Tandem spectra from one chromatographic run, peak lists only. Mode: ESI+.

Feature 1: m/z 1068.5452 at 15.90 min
| mass/charge | INTENSITY |
| ---: | ---: |
| 345.206 | 30 |
| 431.244 | 35 |
| 517.251 | 44 |
| 535.203 | 33 |
| 603.221 | 61 |
| 621.233 | 24 |
| 689.224 | 53 |
| 707.199 | 24 |
| 775.198 | 45 |
| 861.221 | 25 |
| 965.313 | 58 |
| 1033.308 | 38 |
| 1051.245 | 100 |
| 1052.372 | 30 |

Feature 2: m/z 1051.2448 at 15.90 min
| mass/charge | INTENSITY |
| ---: | ---: |
| 431.409 | 20 |
| 449.293 | 19 |
| 517.372 | 43 |
| 603.174 | 40 |
| 621.225 | 45 |
| 689.112 | 39 |
| 707.195 | 33 |
| 775.281 | 42 |
| 793.301 | 14 |
| 861.230 | 17 |
| 879.476 | 16 |
| 947.462 | 32 |
| 965.406 | 100 |
| 1033.531 | 61 |

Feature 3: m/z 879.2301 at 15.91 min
| mass/charge | INTENSITY |
| ---: | ---: |
| 240.993 | 100 |
| 326.912 | 89 |
| 368.456 | 53 |
| 431.310 | 55 |
| 466.313 | 37 |
| 498.850 | 50 |
| 552.284 | 30 |
| 603.320 | 45 |
| 638.469 | 43 |
| 670.978 | 46 |
| 688.962 | 31 |
| 724.402 | 35 |
| 843.048 | 56 |
| 877.503 | 48 |

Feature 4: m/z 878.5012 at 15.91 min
| mass/charge | INTENSITY |
| ---: | ---: |
| 240.887 | 100 |
| 259.198 | 36 |
| 326.917 | 61 |
| 345.269 | 68 |
| 431.202 | 42 |
| 517.058 | 46 |
| 579.725 | 38 |
| 585.110 | 49 |
| 603.170 | 55 |
| 645.617 | 43 |
| 774.815 | 53 |
| 842.938 | 51 |
| 844.079 | 36 |
| 861.503 | 43 |

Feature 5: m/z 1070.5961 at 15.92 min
| mass/charge | INTENSITY |
| ---: | ---: |
| 345.227 | 19 |
| 431.193 | 19 |
| 517.247 | 30 |
| 535.189 | 18 |
| 603.280 | 44 |
| 621.194 | 19 |
| 689.309 | 40 |
| 775.248 | 28 |
| 861.266 | 19 |
| 965.343 | 39 |
| 966.263 | 19 |
| 1033.269 | 23 |
| 1051.246 | 100 |
| 1052.345 | 43 |

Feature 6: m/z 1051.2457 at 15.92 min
| mass/charge | INTENSITY |
| ---: | ---: |
| 345.180 | 21 |
| 431.326 | 52 |
| 517.322 | 39 |
| 535.226 | 40 |
| 603.391 | 100 |
| 621.244 | 29 |
| 689.299 | 74 |
| 707.245 | 41 |
| 775.334 | 63 |
| 861.155 | 52 |
| 947.120 | 41 |
| 965.263 | 94 |
| 1032.762 | 20 |
| 1033.503 | 77 |

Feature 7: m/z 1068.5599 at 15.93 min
| mass/charge | INTENSITY |
| ---: | ---: |
| 345.202 | 33 |
| 431.232 | 42 |
| 517.203 | 48 |
| 535.193 | 33 |
| 603.191 | 74 |
| 621.141 | 30 |
| 689.209 | 69 |
| 775.262 | 52 |
| 861.345 | 38 |
| 947.336 | 34 |
| 965.288 | 61 |
| 1033.365 | 44 |
| 1051.217 | 100 |
| 1052.283 | 38 |

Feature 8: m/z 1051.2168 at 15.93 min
| mass/charge | INTENSITY |
| ---: | ---: |
| 345.229 | 27 |
| 431.299 | 37 |
| 498.988 | 19 |
| 517.502 | 34 |
| 535.132 | 33 |
| 603.296 | 99 |
| 621.317 | 31 |
| 689.077 | 68 |
| 707.337 | 20 |
| 775.238 | 64 |
| 861.039 | 29 |
| 947.322 | 55 |
| 965.237 | 100 |
| 1033.264 | 76 |

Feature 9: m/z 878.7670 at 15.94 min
| mass/charge | INTENSITY |
| ---: | ---: |
| 241.022 | 76 |
| 326.975 | 100 |
| 345.130 | 36 |
| 412.990 | 38 |
| 431.149 | 36 |
| 466.180 | 27 |
| 498.788 | 32 |
| 517.417 | 26 |
| 552.158 | 29 |
| 585.056 | 25 |
| 671.060 | 49 |
| 756.964 | 34 |
| 775.419 | 28 |
| 861.046 | 27 |

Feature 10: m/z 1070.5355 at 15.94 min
| mass/charge | INTENSITY |
| ---: | ---: |
| 345.164 | 19 |
| 431.162 | 28 |
| 517.175 | 32 |
| 535.249 | 21 |
| 603.239 | 42 |
| 621.262 | 18 |
| 689.293 | 33 |
| 707.292 | 20 |
| 775.309 | 27 |
| 861.188 | 21 |
| 965.295 | 33 |
| 1033.339 | 25 |
| 1051.363 | 100 |
| 1052.352 | 41 |

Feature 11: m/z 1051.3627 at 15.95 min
| mass/charge | INTENSITY |
| ---: | ---: |
| 345.227 | 21 |
| 431.187 | 33 |
| 517.304 | 79 |
| 535.254 | 34 |
| 603.283 | 64 |
| 621.052 | 25 |
| 689.225 | 67 |
| 707.403 | 45 |
| 775.144 | 65 |
| 861.386 | 24 |
| 946.830 | 29 |
| 947.512 | 45 |
| 965.351 | 100 |
| 1033.291 | 73 |

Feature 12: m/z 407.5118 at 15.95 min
| mass/charge | INTENSITY |
| ---: | ---: |
| 360.446 | 100 |
| 361.424 | 23 |
| 405.315 | 11 |

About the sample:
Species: Natrarchaeobius chitinivorans
Instrument: LTQ XL
Material: archaeal biomass lipid extract
Setting: hypersaline lake isolate
Data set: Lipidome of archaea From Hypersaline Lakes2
